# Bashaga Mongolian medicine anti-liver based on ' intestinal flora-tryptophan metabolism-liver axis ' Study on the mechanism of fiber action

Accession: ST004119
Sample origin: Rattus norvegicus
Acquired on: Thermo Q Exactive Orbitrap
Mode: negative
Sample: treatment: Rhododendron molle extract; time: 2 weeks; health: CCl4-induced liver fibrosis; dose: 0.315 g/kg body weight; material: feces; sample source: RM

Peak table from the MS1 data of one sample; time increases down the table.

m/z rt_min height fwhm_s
272.9588 1.20 2.7e7 8
289.9489 1.20 1.5e7 8
158.9774 1.20 1.2e7 15
306.9390 1.20 1.1e7 10
386.9390 1.20 8.2e6 8
192.9580 1.20 4.2e6 8
244.9635 1.20 3.6e6 8
175.9677 1.20 3.0e6 13
288.9362 1.20 2.5e6 8
130.9824 1.20 2.5e6 11
261.9539 1.20 2.2e6 8
402.9164 1.20 1.9e6 10
403.9290 1.20 1.8e6 8
159.9782 1.20 1.6e6 15
278.9440 1.20 1.5e6 10
174.9551 1.20 1.3e6 15
114.9874 1.20 1.2e6 13
262.9299 1.20 1.1e6 10
275.9057 1.20 9.1e5 15
279.9202 1.20 6.5e5 10
305.9264 1.20 6.4e5 10
134.8934 1.24 7.1e5 13
115.9194 1.27 3.2e6 11
243.9557 1.27 9.6e5 6
408.9336 1.27 8.8e5 6
259.0784 1.27 7.5e5 8
132.9222 1.27 7.3e5 13
112.9843 1.31 5.5e6 9
226.9654 1.31 5.0e6 9
294.9531 1.31 2.5e6 6
378.9146 1.31 2.0e6 6
248.9601 1.31 1.9e6 6
264.9342 1.31 1.8e6 6
310.9271 1.31 1.6e6 6
129.9745 1.31 1.5e6 9
394.8887 1.31 1.5e6 11
362.9407 1.31 1.3e6 11
332.9217 1.31 1.3e6 6
128.9583 1.31 1.3e6 6
348.8956 1.31 1.1e6 6
180.9721 1.31 1.1e6 6
242.9390 1.31 9.6e5 6
280.9081 1.31 9.4e5 6
316.9476 1.31 8.0e5 6
500.8443 1.31 7.3e5 6
326.9020 1.31 7.3e5 6
416.8830 1.31 7.0e5 6
484.8703 1.31 6.3e5 6
118.0497 1.45 1.7e6 13
146.9648 1.45 1.6e6 11
132.0290 1.45 6.8e5 11
168.0268 1.49 6.3e5 6
146.0447 1.52 1.3e7 11
134.8934 1.52 3.5e6 13
215.0321 1.52 3.5e6 8
226.0385 1.52 1.9e6 11
128.0341 1.52 1.8e6 8
179.0552 1.52 1.5e6 13
136.8905 1.52 1.2e6 11
278.9812 1.52 8.8e5 8
235.9414 1.52 7.7e5 8
424.0313 1.52 7.1e5 8
131.0814 1.56 5.2e6 9
174.0874 1.56 4.6e6 9
185.9857 1.56 2.4e6 9
193.0345 1.56 1.5e6 9
213.0068 1.56 1.2e6 11
315.0140 1.56 1.0e6 11
245.0428 1.56 9.2e5 11
324.0934 1.56 8.2e5 11
231.0175 1.56 7.9e5 9
243.0176 1.56 7.4e5 9
182.9959 1.56 7.2e5 9
259.0126 1.56 7.0e5 9
185.0116 1.56 6.5e5 9
225.0069 1.56 6.0e5 19
256.0591 1.59 2.1e6 11
170.9959 1.59 1.0e6 11
180.0327 1.59 8.0e5 9
308.0986 1.66 5.9e6 10
498.1146 1.66 3.1e6 8
139.0059 1.66 1.8e6 10
197.0117 1.66 1.8e6 10
283.0782 1.70 4.1e6 15
185.0211 1.70 2.2e6 8
119.0337 1.70 1.5e6 13
220.0820 1.70 1.2e6 11
266.0880 1.70 1.1e6 13
188.9967 1.70 9.2e5 8
173.0558 1.70 8.0e5 8
101.0230 1.70 6.9e5 19
300.0394 1.70 6.8e5 10
209.0119 1.70 6.7e5 13
404.1043 1.70 6.3e5 13
177.0395 1.73 2.6e6 11
181.0167 1.73 1.6e6 8
227.0226 1.73 1.3e6 19
210.0878 1.77 2.5e6 9
187.1079 1.77 6.9e5 9
217.0824 1.77 6.5e5 11
203.0666 1.81 1.7e6 13
197.8072 1.88 6.0e5 13
243.8990 2.05 3.5e6 33
210.0877 2.23 7.1e5 10
146.0447 2.29 7.7e5 17
222.8293 2.29 6.1e5 36
145.0131 2.46 3.9e6 10
227.9362 2.46 1.6e6 8
355.9476 2.46 1.3e6 8
101.0230 2.46 7.0e5 12
299.9577 2.50 1.8e6 8
243.0619 2.50 1.5e6 10
111.0187 2.54 2.2e6 11
243.8990 2.64 1.8e6 11
134.8934 2.64 1.3e6 15
245.8944 2.64 7.2e5 11
115.9194 2.71 1.4e6 8
135.0300 2.75 5.4e6 6
167.0200 2.75 2.4e6 6
158.0448 2.75 2.2e6 8
191.0011 2.75 2.2e6 8
250.9511 2.75 1.6e6 6
291.0179 2.75 7.2e5 10
290.0880 2.75 6.0e5 10
151.0250 2.78 2.0e7 8
292.1037 2.78 2.2e6 12
264.0182 2.78 1.6e6 10
160.0604 2.78 1.1e6 8
495.1832 2.78 1.1e6 10
128.0341 2.78 1.1e6 8
392.0289 2.78 8.7e5 14
245.1139 2.78 7.4e5 14
172.0605 2.78 6.0e5 10
188.0555 2.81 2.9e6 10
206.9961 2.81 2.4e6 10
227.0668 2.81 9.3e5 10
267.0733 2.85 4.6e6 10
251.0782 2.85 4.6e6 8
117.0180 2.85 7.4e5 10
182.0449 2.88 1.6e7 10
138.0548 2.88 6.2e6 10
181.0358 2.88 1.8e6 8
303.1196 2.88 8.0e5 10
241.0826 2.92 1.4e6 10
165.0408 2.95 3.0e6 8
270.0476 2.95 7.2e5 8
202.0714 2.95 7.1e5 13
377.0911 2.95 7.0e5 10
173.0809 2.95 6.7e5 19
246.0982 2.95 6.5e5 10
156.0656 2.99 3.0e6 10
307.0856 2.99 1.2e6 10
275.0231 2.99 1.2e6 10
218.1029 3.02 7.0e6 10
318.0285 3.02 7.8e5 10
131.0338 3.02 7.7e5 8
215.0014 3.02 7.2e5 8
281.0891 3.02 6.6e5 8
233.1026 3.06 1.9e6 8
245.0122 3.06 1.4e6 8
189.0760 3.06 1.3e6 11
275.1137 3.06 8.4e5 15
219.1232 3.06 8.2e5 15
217.1076 3.09 2.1e6 17
160.0394 3.09 1.8e6 13
249.0072 3.09 7.6e5 11
206.0452 3.13 3.2e6 8
198.0401 3.13 9.2e5 11
184.0607 3.20 2.0e6 9
231.0870 3.20 1.6e6 17
278.0668 3.20 1.1e6 13
383.0917 3.20 1.1e6 11
239.1034 3.20 1.0e6 11
179.0341 3.20 7.8e5 11
303.0907 3.20 7.8e5 28
268.0285 3.20 6.2e5 9
216.0872 3.20 6.1e5 11
259.0281 3.20 6.1e5 9
115.0388 3.23 3.3e6 9
203.0918 3.23 7.9e5 11
175.0967 3.23 7.2e5 11
145.0495 3.23 6.5e5 9
187.0603 3.23 5.9e5 13
469.0807 3.27 1.8e6 11
291.1271 3.27 1.5e6 9
346.1154 3.27 1.3e6 9
289.1656 3.27 1.3e6 19
303.1448 3.27 9.8e5 15
260.1039 3.27 6.3e5 9
441.1222 3.30 6.3e5 13
162.0550 3.34 1.4e7 9
160.0394 3.34 5.2e6 9
215.0919 3.34 1.6e6 13
257.1028 3.34 1.0e6 15
455.1017 3.34 7.2e5 13
305.9710 3.34 6.6e5 11
271.0472 3.34 6.0e5 11
206.0452 3.38 6.2e6 9
296.6168 3.38 1.1e6 11
201.0761 3.38 7.3e5 11
